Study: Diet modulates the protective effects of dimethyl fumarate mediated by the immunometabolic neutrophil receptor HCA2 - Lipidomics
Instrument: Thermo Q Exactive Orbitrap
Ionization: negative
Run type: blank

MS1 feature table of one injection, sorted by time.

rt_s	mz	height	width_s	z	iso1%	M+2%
9	483.798	7.7e4	7	-	-	-
9	469.782	7.5e4	7	-	-	-
9	674.728	4.2e4	7	-	-	-
9	366.870	3.5e4	7	-	-	-
9	352.854	3.3e4	7	-	-	-
9	497.814	3.0e4	7	-	-	-
23	483.798	3.6e4	7	-	-	-
23	469.782	3.0e4	10	-	-	-
36	469.782	4.9e4	7	-	-	-
36	483.798	4.3e4	8	-	-	-
79	588.899	5.1e4	10	1	10	-
79	520.911	4.6e4	11	-	-	-
79	656.887	3.2e4	8	-	-	-
233	339.200	8.7e4	86	1	20	-
255	441.203	1.3e5	8	1	26	5
255	398.234	3.6e4	17	-	-	-
258	396.218	1.2e5	8	1	29	-
296	596.897	3.1e4	217	-	-	-
311	692.771	5.6e4	9	1	31	71
311	690.775	4.9e4	9	1	25	-
311	582.881	4.6e4	661	1	13	-
317	483.797	4.7e4	7	-	-	-
317	469.781	3.4e4	7	-	-	-
374	394.891	3.0e4	43	-	-	-
389	394.891	3.1e4	17	-	-	-
471	394.891	5.0e4	19	-	-	-
471	472.834	4.1e4	6	-	-	-
471	336.859	3.5e4	9	-	-	-
474	612.870	2.8e4	28	-	-	-
500	1175.778	9.6e4	11	1	83	33
531	469.782	3.2e4	7	-	-	-
531	483.797	3.1e4	7	-	-	-
531	498.785	3.1e4	6	-	-	-
531	512.800	2.9e4	9	-	-	-
540	612.869	3.0e4	46	-	-	-
585	394.891	4.2e4	22	-	-	-
599	718.858	3.2e4	132	-	-	-
607	514.894	3.6e4	782	-	-	-
636	821.498	1.1e5	13	1	52	16
636	889.486	4.3e4	14	1	63	20
